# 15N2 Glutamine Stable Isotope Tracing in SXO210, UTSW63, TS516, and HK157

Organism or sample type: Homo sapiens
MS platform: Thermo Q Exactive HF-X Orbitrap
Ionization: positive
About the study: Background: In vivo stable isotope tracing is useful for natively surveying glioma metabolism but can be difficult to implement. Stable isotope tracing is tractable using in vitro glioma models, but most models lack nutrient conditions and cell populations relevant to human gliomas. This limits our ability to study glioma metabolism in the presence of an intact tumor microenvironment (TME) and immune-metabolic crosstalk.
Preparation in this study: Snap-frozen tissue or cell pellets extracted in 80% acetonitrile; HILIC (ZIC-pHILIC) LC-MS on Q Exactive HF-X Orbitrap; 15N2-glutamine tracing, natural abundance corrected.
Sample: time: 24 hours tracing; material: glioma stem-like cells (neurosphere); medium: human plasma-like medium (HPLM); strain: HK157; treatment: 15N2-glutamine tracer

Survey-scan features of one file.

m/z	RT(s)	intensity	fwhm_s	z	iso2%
187.037	820	1.5e5	88	-	-
227.060	820	1.4e5	125	-	-
409.920	820	1.1e5	90	-	-
221.016	820	1.1e5	84	-	-
293.003	820	7.9e4	96	-	-
477.872	820	4.4e4	36	-	-
239.148	820	2.6e4	22	-	-
372.070	820	2.6e4	13	-	-
664.945	820	2.6e4	11	-	-
432.886	820	2.5e4	14	-	-
89.055	820	2.5e4	96	-	-
390.876	821	3.4e5	139	-	-
256.983	821	8.2e4	90	-	-
193.001	821	6.8e4	11	-	-
310.200	821	6.2e4	37	-	-
469.853	821	5.6e4	21	-	-
83.061	821	5.1e4	12	-	-
223.080	821	4.4e4	20	-	-
158.165	821	3.4e4	16	-	-
132.084	821	3.0e4	12	-	-
215.027	821	2.9e4	51	-	-
156.113	821	2.8e4	8	-	-
445.134	821	2.7e4	11	-	-
228.195	821	2.6e4	23	-	-
298.993	822	1.2e5	64	-	-
453.879	822	5.7e4	29	-	-
139.111	822	4.6e4	37	-	-
296.101	822	3.8e4	27	-	-
194.102	822	3.6e4	35	-	-
138.056	822	3.3e4	8	-	-
356.891	822	2.6e4	25	-	-
281.966	824	1.7e5	115	-	-
358.960	824	8.0e4	79	-	-
175.126	824	6.4e4	15	-	-
204.098	824	3.7e4	25	-	-
195.122	824	3.7e4	54	-	-
202.068	824	3.5e4	22	-	-
338.936	824	2.7e4	8	-	-
131.118	824	2.5e4	15	-	-
149.023	825	3.0e5	40	-	-
376.936	825	6.4e4	27	-	-
168.945	825	3.9e4	20	-	-
336.943	825	3.8e4	95	-	-
454.857	825	3.2e4	51	-	-
371.100	826	2.0e5	136	1	-
311.944	826	1.3e5	129	-	-
98.060	826	5.0e4	18	-	-
240.094	826	4.5e4	46	-	-
345.086	826	4.5e4	43	-	-
334.910	826	4.3e4	55	-	-
668.813	826	4.0e4	67	-	-
368.999	826	3.8e4	29	-	-
454.876	826	3.8e4	46	-	-
157.097	826	3.1e4	36	-	-
170.128	827	3.5e5	180	-	-
468.853	827	2.4e5	97	-	-
203.060	827	1.1e5	87	-	-
536.858	827	4.1e4	60	-	-
690.793	827	4.0e4	85	-	-
240.995	827	4.0e4	20	-	-
186.081	827	2.8e4	47	-	-
82.945	827	2.5e4	15	-	-
115.086	827	2.4e4	30	-	-
199.038	828	6.2e4	23	-	-
495.881	828	6.0e4	68	-	-
175.077	828	5.7e4	26	-	-
120.023	828	3.5e4	25	-	-
386.152	828	3.4e4	25	-	-
390.981	828	3.3e4	53	-	-
237.992	828	3.1e4	58	-	-
388.226	828	2.9e4	22	-	-
276.977	828	2.7e4	9	-	-
228.231	828	2.4e4	9	-	-
652.840	829	6.5e4	9	-	-
394.874	829	5.2e4	67	-	-
120.065	829	3.0e4	27	-	-
422.863	829	3.0e4	39	-	-
223.997	829	2.8e4	15	-	-
312.943	831	2.6e4	16	-	-
452.879	832	2.6e5	168	-	-
351.936	832	1.9e5	94	-	-
355.068	832	8.4e4	129	-	-
149.044	832	3.6e4	61	-	-
159.112	832	3.3e4	12	-	-
438.883	832	3.1e4	11	-	-
180.903	832	3.0e4	13	-	-
432.084	832	2.6e4	25	-	-
299.977	833	1.1e5	90	-	-
346.981	833	7.5e4	35	-	-
274.993	833	5.1e4	11	-	-
149.059	833	2.9e4	14	-	-
250.024	833	2.7e4	35	-	-
402.178	834	1.5e5	153	-	-
264.010	834	1.2e5	119	-	-
258.021	834	9.9e4	104	-	-
224.831	834	7.2e4	29	-	-
297.959	834	6.9e4	47	-	-
375.902	834	6.5e4	72	-	-
552.832	834	5.6e4	32	1	-
335.014	834	4.4e4	41	-	-
278.902	834	3.9e4	22	-	-
156.980	834	3.5e4	41	-	-
432.886	834	3.1e4	19	-	-
195.087	834	3.1e4	16	-	-
142.086	834	2.8e4	21	-	-
466.138	834	2.7e4	12	-	-
239.094	835	1.9e5	285	-	-
146.081	835	5.6e4	34	-	-
418.891	835	4.3e4	14	-	-
158.921	835	3.4e4	29	-	-
199.998	835	3.3e4	37	-	-
169.133	835	3.2e4	57	-	-
293.933	836	6.9e4	84	-	-
144.065	836	5.2e4	28	-	-
145.008	836	4.2e4	12	-	-
818.729	836	2.7e4	16	-	-
369.121	838	1.1e5	77	-	-
122.078	838	6.8e4	21	-	-
222.083	838	5.5e4	53	-	-
120.047	838	4.7e4	14	-	-
385.152	839	9.1e4	132	-	-
219.026	839	3.8e4	51	-	-
338.907	839	3.5e4	54	-	-
513.892	839	2.4e4	12	-	-
186.029	840	3.5e4	14	-	-
281.050	840	3.2e4	35	-	-
143.106	840	2.6e4	36	-	-
276.977	840	2.5e4	37	-	-
74.060	841	9.5e4	47	-	-
239.026	841	9.5e4	102	-	-
125.071	841	6.8e4	18	-	-
296.925	841	6.6e4	79	-	-
77.071	841	4.9e4	57	-	-
105.042	841	3.3e4	19	-	-
194.102	841	3.2e4	9	-	-
395.944	841	3.2e4	30	-	-
138.058	842	8.1e4	15	-	-
223.000	842	2.5e4	12	-	-
368.894	843	6.0e4	96	-	-
164.091	843	3.9e4	96	-	-
511.856	843	3.3e4	12	-	-
786.781	843	2.7e4	14	-	-
439.839	843	2.6e4	28	-	-
257.037	845	1.2e5	81	-	-
290.268	845	4.2e4	9	-	-
178.986	845	3.0e4	21	-	-
116.107	845	2.8e4	11	-	-
151.096	845	2.6e4	6	-	-
170.128	846	2.9e5	35	-	-
253.043	846	7.3e4	56	-	-
248.034	846	7.3e4	39	-	-
185.050	846	5.8e4	61	-	-
138.058	846	5.3e4	9	-	-
197.016	846	4.9e4	60	-	-
245.070	846	4.8e4	20	-	-
139.050	846	3.6e4	26	-	-
72.081	846	3.5e4	27	-	-
145.008	846	3.5e4	12	-	-
449.112	846	3.3e4	15	-	-
112.075	846	2.9e4	28	-	-
228.231	846	2.8e4	32	-	-
129.102	846	2.8e4	21	-	-
382.876	846	2.6e4	39	-	-
144.023	847	2.0e5	101	-	-
317.933	847	1.5e5	104	-	-
293.987	847	9.7e4	101	-	-
143.039	847	9.3e4	60	-	-
228.195	847	3.0e4	8	-	-
222.055	847	2.7e4	21	-	-
115.086	847	2.6e4	19	-	-
374.902	848	3.8e5	132	-	-
572.826	848	6.7e4	78	-	-
120.065	848	3.1e4	28	-	-
159.112	848	2.5e4	11	-	-
315.969	849	9.8e4	94	-	-
383.216	849	3.7e4	36	-	-
186.080	849	2.7e4	26	-	-
335.944	850	2.1e5	137	-	-
470.850	850	5.2e4	39	-	-
90.074	850	5.0e4	20	-	-
232.061	850	4.2e4	42	-	-
454.876	850	4.1e4	23	-	-
802.755	850	3.4e4	14	-	-
299.923	850	3.2e4	57	-	-
473.899	850	3.2e4	40	-	-
224.062	850	2.8e4	43	-	-
370.981	852	5.4e4	29	-	-
275.923	852	2.6e4	23	-	-
352.920	853	9.7e4	70	-	-
311.133	853	3.4e4	56	-	-
722.741	853	3.1e4	11	-	-
297.099	853	2.8e4	21	-	-
395.943	853	2.7e4	22	-	-
163.037	853	2.7e4	20	-	-
542.813	853	2.7e4	18	-	-
198.000	854	2.5e5	94	-	-
81.070	854	1.9e5	249	-	-
257.967	854	1.3e5	76	-	-
316.949	854	5.7e4	27	-	-
394.946	854	4.1e4	23	-	-
299.061	854	3.9e4	19	-	-
122.096	854	3.6e4	16	-	-
252.048	854	3.4e4	20	-	-
510.838	854	3.2e4	43	-	-
110.060	854	3.0e4	40	-	-
82.945	854	2.8e4	32	-	-
260.906	854	2.6e4	20	-	-
194.153	854	2.6e4	19	-	-
180.044	855	5.3e4	34	-	-
265.007	855	5.1e4	27	-	-
186.039	855	4.3e4	7	-	-
281.037	855	4.2e4	82	-	-
810.740	855	3.9e4	56	-	-
120.023	855	3.1e4	29	-	-
202.068	855	3.0e4	34	-	-
107.085	855	2.7e4	37	-	-
235.079	855	2.5e4	9	-	-
367.910	856	8.6e4	96	-	-
124.039	856	6.8e4	25	-	-
109.076	856	4.4e4	19	-	-
454.813	857	1.0e5	99	-	-
97.039	857	6.7e4	24	-	-
512.841	857	3.7e4	46	-	-
403.178	857	3.4e4	46	-	-
294.876	857	3.4e4	48	-	-
160.096	857	3.2e4	22	-	-
171.132	857	3.0e4	36	-	-
674.761	857	2.8e4	11	-	-
355.010	857	2.5e4	35	-	-
315.078	859	7.3e4	57	-	-
172.115	859	2.6e4	15	-	-
122.084	860	4.0e4	16	-	-
183.061	861	6.0e4	34	-	-
233.967	861	5.3e4	74	-	-
221.070	861	3.7e4	27	-	-
372.101	861	3.4e4	18	-	-
511.855	861	2.6e4	21	-	-
214.983	862	2.7e4	11	-	-
353.954	863	9.1e4	112	-	-
570.788	863	5.4e4	47	-	-
307.017	863	4.8e4	33	-	-
90.074	863	4.2e4	15	-	-
558.787	863	3.5e4	54	-	-
432.085	863	2.9e4	16	-	-
456.810	863	2.8e4	15	-	-
476.795	863	2.5e4	27	-	-
220.966	864	5.9e4	8	-	-
802.756	864	3.2e4	8	-	-
223.080	864	3.2e4	6	-	-
365.206	864	2.5e4	55	-	-
786.781	864	2.5e4	20	-	-
222.000	866	4.6e5	139	-	-
250.050	866	4.6e5	47	-	-
163.018	866	7.5e4	9	-	-
357.980	866	6.3e4	19	-	-
373.953	866	2.9e4	12	-	-
510.822	866	2.8e4	11	-	-
107.085	866	2.7e4	7	-	-
378.873	866	2.5e4	16	-	-
83.060	867	3.8e5	7	-	-
179.060	867	1.7e5	97	-	-
161.050	867	1.3e5	82	-	-
216.011	867	6.9e4	68	-	-
88.076	867	3.5e4	9	-	-
263.081	867	3.2e4	67	-	-
313.112	867	3.0e4	16	-	-
337.940	867	2.5e4	22	-	-
449.112	867	2.5e4	8	-	-
136.075	867	2.5e4	13	-	-
149.023	868	3.0e5	33	-	-
393.946	868	2.2e5	102	-	-
96.044	868	6.3e4	35	-	-
359.027	868	6.2e4	15	1	-
153.063	868	4.8e4	38	-	-
388.991	868	4.1e4	5	-	-
97.076	868	3.5e4	24	-	-
118.068	868	3.2e4	34	-	-
185.987	868	3.0e4	77	-	-
386.152	868	3.0e4	7	-	-
293.097	868	2.9e4	16	-	-
412.887	868	2.8e4	28	-	-
115.094	868	2.7e4	16	-	-
143.106	868	2.7e4	6	-	-
370.121	868	2.6e4	13	-	-
221.084	869	3.6e5	185	-	-
240.010	869	2.8e5	119	-	-
463.145	869	2.8e5	285	-	-
203.052	869	1.3e5	50	-	-
224.830	869	6.0e4	9	-	-
296.102	869	2.9e4	21	-	-
404.175	869	2.7e4	38	-	-
510.837	869	2.7e4	7	-	-
122.081	888	1.7e5	12	-	-
139.111	888	1.5e5	11	-	-
164.091	890	4.5e4	19	-	-
132.076	895	2.2e5	5	-	-
73.047	895	5.2e4	20	-	-
147.076	896	6.6e4	7	-	-
148.060	896	2.8e4	6	-	-
81.045	901	2.1e5	21	-	-
84.081	902	1.2e5	13	-	-
83.060	902	8.0e4	11	-	-
123.079	905	4.1e4	22	-	-
81.044	906	2.0e5	7	-	-
124.087	906	1.6e5	14	-	-
221.078	908	5.4e4	7	-	-
113.096	909	2.7e4	16	-	-
98.071	911	6.3e4	27	-	-
240.094	912	3.1e5	39	-	-
221.024	912	5.9e4	13	-	-
221.103	912	2.9e4	9	-	-
238.115	912	2.4e4	8	-	-
73.047	913	1.1e5	16	-	-
175.118	913	9.0e4	16	-	-
221.077	913	7.0e4	20	-	-
115.076	913	2.5e4	16	-	-
256.120	915	3.7e4	12	-	-
329.163	915	3.7e4	15	-	-
298.081	915	2.8e4	9	-	-
282.054	916	3.9e4	14	-	-
359.063	916	3.2e4	8	-	-
280.120	916	2.4e4	17	-	-
330.157	917	8.0e4	18	-	-
266.998	917	5.7e4	20	-	-
140.115	917	4.1e4	17	-	-
348.070	917	2.6e4	9	-	-
97.028	918	2.4e4	10	-	-
73.065	919	6.9e4	25	-	-
132.083	919	6.3e4	28	-	-
388.148	919	4.4e4	16	-	-
117.102	919	2.5e4	15	-	-
73.047	920	9.0e4	7	-	-
301.058	920	4.5e4	18	-	-
389.145	920	3.3e4	13	-	-
240.097	921	1.7e5	21	-	-
314.112	921	7.6e4	14	-	-
206.102	921	4.6e4	25	-	-
115.075	921	3.6e4	18	-	-
109.064	921	3.2e4	7	-	-
241.091	924	1.9e5	39	-	-
299.096	924	5.4e4	8	-	-
86.042	924	4.7e4	15	-	-
249.062	924	4.1e4	17	-	-
171.137	924	2.9e4	12	-	-
128.045	924	2.8e4	9	-	-
73.065	925	2.9e5	9	-	-
164.092	925	1.8e5	24	-	-
76.039	925	1.1e5	10	-	-
79.054	925	9.7e4	20	-	-
329.159	925	9.4e4	28	-	-
375.094	925	8.7e4	9	-	-
118.068	925	8.4e4	10	-	-
285.009	925	7.6e4	22	-	-
300.860	925	5.0e4	20	-	-
268.977	925	4.6e4	6	-	-
163.029	925	3.6e4	17	-	-
151.024	925	2.9e4	14	-	-
209.011	926	4.5e5	21	-	-
188.091	926	3.7e5	17	-	-
357.065	926	3.5e5	25	-	-
147.065	926	2.6e5	14	-	-
130.049	926	2.6e5	18	-	-
198.096	926	2.1e5	17	-	-
282.049	926	2.0e5	14	-	-
312.132	926	2.0e5	25	-	-
388.126	926	1.5e5	24	1	-
313.130	926	1.3e5	29	-	-
90.073	926	1.1e5	25	-	-
432.084	926	1.0e5	8	-	-
170.096	926	8.9e4	13	-	-
187.029	926	8.6e4	16	-	-
315.109	926	8.2e4	8	-	-
145.018	926	7.8e4	9	-	-
145.122	926	7.1e4	24	-	-
210.990	926	6.6e4	10	-	-
205.047	926	6.5e4	10	-	-
151.041	926	6.5e4	10	-	-
210.133	926	5.8e4	11	-	-
178.985	926	4.9e4	8	-	-
97.064	926	3.9e4	21	-	-
113.059	926	3.3e4	8	-	-
98.060	926	2.8e4	16	-	-
145.007	927	4.6e5	10	-	-
313.112	927	3.4e5	32	-	-
341.017	927	3.2e5	11	1	17
95.085	927	2.7e5	23	-	-
297.081	927	2.5e5	10	-	-
205.028	927	2.4e5	18	-	-
237.115	927	1.9e5	24	-	-
208.031	927	1.9e5	20	-	-
74.060	927	1.7e5	11	-	-
83.049	927	9.7e4	7	-	-
224.827	927	9.6e4	16	-	-
109.101	927	9.2e4	16	-	-
155.990	927	7.3e4	10	-	-
93.070	927	6.7e4	20	-	-
190.071	927	6.2e4	7	-	-
157.122	927	5.6e4	15	-	-
250.055	927	5.2e4	15	-	-
238.110	927	4.6e4	10	-	-
